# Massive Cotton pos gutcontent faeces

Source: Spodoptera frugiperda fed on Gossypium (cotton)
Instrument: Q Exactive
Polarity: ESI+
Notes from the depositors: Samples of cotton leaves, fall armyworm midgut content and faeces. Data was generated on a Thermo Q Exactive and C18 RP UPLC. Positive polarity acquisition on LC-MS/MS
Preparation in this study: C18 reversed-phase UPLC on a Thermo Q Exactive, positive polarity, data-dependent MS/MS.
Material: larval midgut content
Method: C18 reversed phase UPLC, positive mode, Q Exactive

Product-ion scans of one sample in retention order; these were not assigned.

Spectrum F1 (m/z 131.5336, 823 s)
88.0048;999, 78.9996;211, 115.9644;151, 97.0100;91, 111.0207;81, 79.0185;41, 116.9722;37, 58.0507;24

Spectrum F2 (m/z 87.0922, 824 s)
87.0922;999, 70.0658;536, 58.8954;58, 59.0611;52

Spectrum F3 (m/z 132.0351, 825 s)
88.0049;999, 89.0025;681, 78.9995;170, 115.9644;143, 97.0099;135, 79.9973;109, 98.0077;84, 112.0183;74, 111.0204;68, 100.0143;66, 117.9596;50, 116.9720;41, 79.0184;28, 91.0091;25

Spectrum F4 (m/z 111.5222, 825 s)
88.0048;999, 89.0025;820, 78.9995;260, 97.0100;130, 98.0078;99, 79.9973;84, 70.0658;39, 80.0351;31, 107.9668;26

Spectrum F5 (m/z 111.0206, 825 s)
88.0048;999, 78.9996;299, 69.9944;32, 97.0101;32, 87.9595;26, 59.0888;26

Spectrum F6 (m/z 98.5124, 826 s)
57.0455;999, 92.9601;709

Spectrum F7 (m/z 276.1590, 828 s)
276.1595;999, 211.9274;107, 181.9166;46, 234.9432;40, 229.9380;34, 77.0058;27, 139.9875;26, 202.1219;25, 219.9669;23, 135.1445;19

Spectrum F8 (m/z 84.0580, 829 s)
56.0502;999, 84.0562;969

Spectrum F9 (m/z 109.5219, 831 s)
77.9994;999, 87.0046;881, 72.9377;23, 68.9942;21, 77.0016;19, 89.0089;18, 74.9981;18, 98.0137;17, 50.9187;14

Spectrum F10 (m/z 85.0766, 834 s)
85.0766;999, 68.0501;172, 58.0658;104

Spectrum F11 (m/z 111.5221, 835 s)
88.0048;999, 89.0025;577, 78.9995;184, 79.9972;146, 97.0100;90, 98.0077;77, 91.0063;20, 100.0115;18, 61.9084;15, 63.0144;13, 69.0982;12

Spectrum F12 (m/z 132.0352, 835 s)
88.0048;999, 89.0025;731, 78.9996;168, 97.0100;131, 115.9644;127, 98.0077;111, 111.0206;95, 79.9972;92, 117.9597;75, 112.0183;73, 100.0143;45, 116.9723;35, 79.0186;23, 91.0093;23

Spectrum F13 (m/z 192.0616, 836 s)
128.0195;999, 110.0091;287, 151.0355;176, 146.0299;118, 96.9956;80, 82.0142;79, 123.9644;65, 100.0250;52, 72.0450;38, 150.0220;36, 169.0345;28, 118.9839;28, 68.9828;27, 86.9934;27

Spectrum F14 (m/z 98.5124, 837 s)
57.0454;999

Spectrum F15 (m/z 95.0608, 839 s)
72.0285;999, 63.0233;253, 71.0298;84, 83.0379;65, 67.0549;33, 62.0245;27, 81.0340;25, 74.0327;23, 95.0609;20, 84.0119;18, 60.9959;15, 54.0345;10

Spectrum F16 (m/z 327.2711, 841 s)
327.2711;999, 95.0164;880, 77.0060;586, 118.0321;115, 309.2604;89, 95.0859;63, 286.0803;59, 77.9915;57, 298.1081;57, 196.1214;52, 180.1228;52, 72.9097;49

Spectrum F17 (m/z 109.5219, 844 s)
77.9994;999, 87.0046;827, 72.9378;31, 74.9983;30, 89.0088;26, 86.0070;18, 98.0141;17, 77.0018;16, 68.9940;16, 96.0099;14, 73.9099;11

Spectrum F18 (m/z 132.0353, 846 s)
88.0048;999, 89.0026;666, 115.9644;197, 97.0101;163, 78.9995;148, 79.9974;109, 111.0207;98, 112.0184;79, 100.0143;76, 117.9598;68, 98.0079;64, 91.0092;34, 118.9677;21, 97.0527;19

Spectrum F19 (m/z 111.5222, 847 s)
88.0048;999, 89.0025;591, 78.9995;230, 79.9973;151, 97.0099;113, 98.0076;85, 91.0062;35, 79.9998;35, 100.0144;25, 70.0657;23, 70.0750;20, 93.9569;19, 88.9529;19, 86.9218;18

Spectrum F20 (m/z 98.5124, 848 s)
57.0455;999, 90.8838;478

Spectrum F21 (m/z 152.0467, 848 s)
88.0048;999, 111.0206;616, 78.9995;248, 115.9643;142, 97.0100;137, 138.9801;106, 133.9747;93, 100.0144;73, 79.0184;62, 69.9941;46, 91.0090;34, 116.9722;22, 100.0111;14, 129.0199;14

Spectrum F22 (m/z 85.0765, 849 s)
85.0767;999, 68.0501;99, 58.0658;66, 80.0884;61, 76.9941;49

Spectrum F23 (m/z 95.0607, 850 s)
72.0285;999, 63.0233;419, 71.0297;126, 83.0380;57, 81.0337;39, 62.0245;35, 67.0550;32, 84.0118;22, 54.0180;20, 95.0610;19, 74.0327;18, 83.0150;18, 54.0345;17

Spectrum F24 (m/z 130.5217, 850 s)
85.0074;999, 126.9723;806, 108.0233;714, 87.0045;640, 76.0022;285, 77.9992;201, 93.0370;169, 97.0154;163, 70.0658;151, 90.9516;144, 67.0367;129, 66.0919;128

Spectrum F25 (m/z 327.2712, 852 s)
327.2714;999, 95.0164;951, 77.0059;659, 118.0321;147, 309.2618;85, 95.0858;46, 244.8870;45, 109.1017;44, 73.9165;42, 83.0862;41, 229.0873;41, 270.8163;41, 69.0849;39

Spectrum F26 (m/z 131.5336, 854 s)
88.0048;999, 78.9996;320, 115.9644;147, 97.0098;92, 111.0204;67, 79.0186;42, 91.0090;29, 116.9722;25, 109.1389;22, 69.9943;21, 99.1023;19

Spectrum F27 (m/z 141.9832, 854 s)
118.9676;999, 141.9834;193, 100.9572;109, 59.9310;68, 122.9990;50, 51.0341;45, 126.1334;41

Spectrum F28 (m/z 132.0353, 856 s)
88.0048;999, 89.0025;798, 78.9994;201, 97.0101;180, 79.9973;145, 115.9643;143, 111.0205;118, 98.0075;118, 112.0180;80, 117.9596;76, 100.0145;61, 79.0183;57, 116.9720;40, 96.8720;26

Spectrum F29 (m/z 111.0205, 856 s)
88.0048;999, 78.9995;398, 97.0101;75, 77.9992;30, 84.0193;27

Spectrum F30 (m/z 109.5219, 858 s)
77.9994;999, 87.0046;832, 77.0016;35, 89.0089;24, 72.9377;22, 86.0070;19, 96.0098;15, 65.9930;14, 68.9940;13, 98.0139;13, 74.9983;11

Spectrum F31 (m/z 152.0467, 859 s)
88.0048;999, 111.0206;629, 78.9995;215, 115.9643;131, 97.0100;128, 138.9801;93, 100.0144;87, 133.9747;80, 91.0091;44, 69.9942;42, 79.0184;42, 116.9722;25

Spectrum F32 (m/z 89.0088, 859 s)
61.0484;999, 60.0451;945, 72.0450;326, 72.0815;71

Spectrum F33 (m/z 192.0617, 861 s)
128.0195;999, 110.0090;329, 151.0353;199, 96.9957;154, 146.0298;123, 100.0249;105, 72.0450;87, 150.0218;76, 82.0144;69, 123.9646;69, 78.9853;49, 168.9981;41, 141.9590;36, 118.9840;35

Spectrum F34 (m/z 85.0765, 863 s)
85.0766;999, 68.0502;130, 58.0658;92, 67.0603;26

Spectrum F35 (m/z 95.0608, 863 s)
72.0285;999, 63.0233;393, 71.0297;94, 95.0609;54, 83.0383;52, 62.0245;47, 67.0549;46, 81.0337;25, 74.0329;20, 54.0346;18, 54.0181;18, 83.0153;16, 84.0381;15, 60.9961;15

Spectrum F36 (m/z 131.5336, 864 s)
88.0048;999, 78.9996;239, 115.9644;154, 97.0100;81, 111.0208;50, 116.9723;39, 100.0144;27, 69.9943;24, 90.9252;21, 58.0846;20, 73.9118;20

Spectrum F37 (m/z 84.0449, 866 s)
84.0450;999, 56.0502;145, 57.0536;18, 65.0456;11, 52.9535;9

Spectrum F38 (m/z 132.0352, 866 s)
88.0048;999, 89.0025;702, 78.9995;190, 97.0100;148, 115.9644;113, 117.9596;106, 111.0203;105, 98.0077;84, 112.0184;72, 79.9974;68, 100.0145;51, 116.9724;46, 86.0970;35, 100.0111;30

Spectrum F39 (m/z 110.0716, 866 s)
77.9994;999, 87.0046;899, 110.0716;53, 72.9377;37, 68.9941;17, 96.0099;15, 89.0089;10

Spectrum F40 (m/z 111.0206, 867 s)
88.0048;999, 78.9996;307, 97.0099;116, 77.9994;44, 87.0046;41, 71.9553;25, 56.9655;24, 84.0865;24

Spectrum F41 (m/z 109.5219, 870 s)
87.0046;999, 77.9994;977, 72.9378;40, 77.0017;35, 89.0086;32, 68.9941;30, 86.0070;23, 65.9930;21, 96.0097;21, 90.9483;20, 74.9980;13, 99.0143;11

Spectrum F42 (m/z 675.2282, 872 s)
588.2216;999, 571.2188;903, 572.2228;484, 544.2318;339, 429.1916;256, 629.2216;255, 473.1828;210, 657.2197;186, 540.1951;176, 501.1756;161, 675.2259;138, 539.1920;130, 560.2258;127, 527.1556;115

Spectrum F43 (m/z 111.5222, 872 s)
88.0048;999, 89.0025;546, 78.9996;181, 97.0099;115, 79.9973;101, 91.0065;51, 98.0080;42, 100.0115;35, 70.0658;30, 83.9813;16

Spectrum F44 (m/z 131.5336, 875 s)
88.0048;999, 78.9995;290, 115.9645;170, 97.0101;153, 111.0206;42, 106.8771;25

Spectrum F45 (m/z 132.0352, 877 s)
88.0048;999, 89.0025;602, 78.9995;121, 115.9643;108, 97.0099;105, 112.0183;100, 79.9972;98, 111.0206;95, 98.0077;94, 100.0143;92, 117.9595;66, 116.9721;42, 97.0893;24, 107.1160;23

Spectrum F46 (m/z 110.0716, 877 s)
77.9993;999, 87.0046;971, 110.0716;83, 72.9377;28, 68.9941;25, 99.0142;15, 90.9482;15

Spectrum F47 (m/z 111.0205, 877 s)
88.0048;999, 78.9996;245, 97.0100;106, 70.0659;31, 59.8953;24

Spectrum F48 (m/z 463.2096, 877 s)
419.2202;999, 177.0171;235, 255.0633;229, 256.0715;199, 269.0792;193, 241.0479;189, 242.0556;180, 310.1170;152, 295.0953;151, 217.0626;147, 323.1260;143, 350.1496;139, 215.0327;125, 169.0160;124

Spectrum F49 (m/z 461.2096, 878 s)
417.2200;999, 350.1776;568, 358.1830;509, 332.1678;259, 348.1636;182, 330.1505;138, 217.0790;100, 376.1928;97, 128.9633;92, 399.2088;89, 400.1939;86, 328.1356;73, 346.1458;68, 72.9378;55

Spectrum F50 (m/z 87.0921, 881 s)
87.0923;999, 70.0658;598, 59.0611;69, 60.0450;48

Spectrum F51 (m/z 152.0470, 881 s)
88.0048;999, 111.0206;621, 78.9995;223, 97.0100;136, 115.9644;134, 133.9747;90, 138.9801;85, 100.0144;66, 69.9941;40, 91.0091;38, 79.0184;30, 116.9721;19, 100.0111;14, 98.9616;10

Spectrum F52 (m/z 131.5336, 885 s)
88.0048;999, 78.9995;282, 115.9643;139, 97.0100;131, 111.0204;59, 116.9717;38, 69.9942;28, 119.0854;26, 74.0666;23

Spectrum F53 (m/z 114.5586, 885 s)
71.0298;999, 62.0245;336, 91.0012;251, 82.9949;198, 92.0000;154, 81.9963;125, 72.1042;55, 94.0382;53, 59.9762;51

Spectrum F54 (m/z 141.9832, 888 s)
118.9676;999, 100.9573;161, 141.9836;138, 59.9309;125

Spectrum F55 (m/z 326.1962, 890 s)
303.1806;999, 171.0139;752, 237.0973;643, 153.0035;412, 221.1026;239, 137.0085;217, 219.0866;182, 285.1700;131, 155.0191;117, 261.8950;87, 121.0136;55, 194.0298;50, 260.1133;50, 326.1958;43

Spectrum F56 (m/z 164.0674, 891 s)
100.0248;999, 82.0144;499, 118.0352;260, 123.0406;252, 146.0634;113, 141.0508;94, 113.9641;56, 139.9189;28, 78.8768;26, 96.9957;24, 71.0190;22, 101.0422;21

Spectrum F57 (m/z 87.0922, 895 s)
87.0923;999, 70.0658;651, 60.0259;26

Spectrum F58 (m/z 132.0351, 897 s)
88.0048;999, 89.0025;564, 78.9997;167, 115.9645;157, 97.0100;121, 117.9597;107, 79.9974;106, 111.0205;99, 112.0182;81, 98.0078;74, 100.0144;66, 116.9721;65, 91.0092;51, 86.0970;28

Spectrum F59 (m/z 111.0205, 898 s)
88.0048;999, 78.9995;324, 97.0102;92, 87.0045;71, 98.0923;39, 70.0657;36, 68.9474;32

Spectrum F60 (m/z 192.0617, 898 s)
128.0195;999, 110.0091;273, 96.9956;238, 151.0353;211, 72.0450;177, 123.9646;110, 150.0219;94, 78.9852;79, 82.0144;74, 100.0247;59, 146.0305;57, 169.0346;54, 168.9982;47, 109.9792;45
